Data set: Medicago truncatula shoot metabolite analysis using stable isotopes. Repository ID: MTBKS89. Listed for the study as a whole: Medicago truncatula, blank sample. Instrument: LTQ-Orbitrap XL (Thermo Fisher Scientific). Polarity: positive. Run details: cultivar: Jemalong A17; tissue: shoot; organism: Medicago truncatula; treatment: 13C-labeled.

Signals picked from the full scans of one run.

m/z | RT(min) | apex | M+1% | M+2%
285.144 | 13.55 | 1.3e5 | - | -
391.285 | 13.59 | 4.5e5 | 28 | -
480.195 | 13.59 | 1.4e5 | - | -
173.105 | 13.63 | 1.8e5 | - | -
174.108 | 13.63 | 1.6e5 | - | -
237.087 | 13.73 | 4.6e5 | 12 | -
160.108 | 13.73 | 1.5e5 | - | -
427.165 | 13.76 | 1.6e5 | 29 | 25
230.123 | 13.79 | 2.4e5 | - | -
229.119 | 13.79 | 2.2e5 | - | -
231.126 | 13.79 | 2.1e5 | - | -
175.087 | 13.79 | 1.6e5 | - | -
228.116 | 13.79 | 1.4e5 | - | -
293.192 | 13.82 | 1.3e5 | - | -
292.189 | 13.85 | 2.4e5 | - | -
291.185 | 13.85 | 2.3e5 | - | -
290.182 | 13.85 | 1.5e5 | - | -
414.238 | 13.85 | 1.3e5 | - | -
413.235 | 13.85 | 1.2e5 | - | -
167.013 | 13.88 | 4.1e5 | 6 | -
196.155 | 13.88 | 1.5e5 | 11 | -
310.115 | 13.91 | 5.1e5 | - | -
334.103 | 13.91 | 1.8e5 | - | -
309.111 | 13.91 | 1.6e5 | - | -
144.048 | 13.91 | 1.3e5 | - | -
181.074 | 13.94 | 1.4e5 | - | -
361.140 | 13.94 | 1.3e5 | - | -
194.118 | 13.94 | 1.3e5 | - | -
174.055 | 13.97 | 2.0e5 | - | -
326.129 | 13.97 | 1.4e5 | - | -
167.013 | 14.01 | 3.7e5 | - | -
125.986 | 14.01 | 3.6e5 | - | -
436.343 | 14.04 | 3.8e5 | - | -
316.207 | 14.12 | 4.8e5 | 10 | -
315.203 | 14.12 | 2.2e5 | - | -
272.161 | 14.15 | 6.4e5 | - | -
294.143 | 14.15 | 5.7e5 | - | -
293.131 | 14.15 | 5.1e5 | 7 | -
290.191 | 14.15 | 4.4e5 | 6 | -
318.222 | 14.15 | 4.1e5 | - | -
288.175 | 14.15 | 3.7e5 | - | -
271.158 | 14.15 | 3.5e5 | - | -
293.140 | 14.15 | 3.4e5 | - | -
105.091 | 14.15 | 3.3e5 | 5 | -
317.219 | 14.15 | 3.0e5 | - | -
289.188 | 14.15 | 3.0e5 | - | -
154.560 | 14.15 | 2.8e5 | - | -
292.127 | 14.15 | 2.3e5 | - | -
154.058 | 14.15 | 1.8e5 | 11 | -
287.172 | 14.15 | 1.7e5 | - | -
270.154 | 14.15 | 1.7e5 | - | -
316.216 | 14.15 | 1.7e5 | - | -
288.184 | 14.15 | 1.6e5 | - | -
292.136 | 14.15 | 1.6e5 | - | -
163.063 | 14.19 | 2.4e5 | 9 | -
313.091 | 14.19 | 2.2e5 | 10 | -
475.239 | 14.22 | 6.5e5 | 48 | -
229.138 | 14.22 | 6.4e5 | - | -
247.610 | 14.22 | 6.3e5 | 51 | -
361.174 | 14.22 | 6.3e5 | - | -
474.738 | 14.22 | 6.0e5 | - | -
228.135 | 14.22 | 5.2e5 | - | -
474.236 | 14.22 | 5.1e5 | - | -
360.672 | 14.22 | 5.1e5 | - | -
247.108 | 14.22 | 5.1e5 | - | -
246.165 | 14.22 | 4.8e5 | - | -
361.675 | 14.22 | 4.8e5 | 63 | -
249.113 | 14.22 | 4.1e5 | - | -
245.161 | 14.22 | 4.1e5 | - | -
169.081 | 14.22 | 3.4e5 | - | -
360.170 | 14.22 | 3.3e5 | - | -
473.734 | 14.22 | 3.1e5 | - | -
246.607 | 14.22 | 3.1e5 | - | -
163.565 | 14.22 | 3.0e5 | - | -
478.248 | 14.22 | 2.7e5 | - | -
168.077 | 14.22 | 2.6e5 | - | -
227.131 | 14.22 | 2.4e5 | - | -
477.245 | 14.22 | 2.2e5 | - | -
294.114 | 14.22 | 2.2e5 | - | -
154.058 | 14.22 | 2.2e5 | 9 | 14
175.073 | 14.22 | 2.1e5 | - | -
540.219 | 14.22 | 2.0e5 | - | -
479.251 | 14.22 | 1.9e5 | - | -
244.158 | 14.22 | 1.9e5 | - | -
312.087 | 14.22 | 1.8e5 | - | -
151.070 | 14.22 | 1.8e5 | - | -
539.215 | 14.22 | 1.7e5 | - | -
174.571 | 14.22 | 1.7e5 | - | -
359.669 | 14.22 | 1.6e5 | - | -
541.222 | 14.22 | 1.6e5 | - | -
293.110 | 14.22 | 1.5e5 | - | -
295.117 | 14.22 | 1.4e5 | - | -
246.105 | 14.22 | 1.3e5 | - | -
509.177 | 14.22 | 1.2e5 | - | -
353.178 | 14.29 | 5.9e5 | - | -
352.175 | 14.29 | 5.2e5 | - | -
354.182 | 14.29 | 4.6e5 | - | -
351.172 | 14.29 | 3.3e5 | - | -
342.141 | 14.29 | 2.8e5 | 35 | -
350.168 | 14.29 | 2.3e5 | - | -
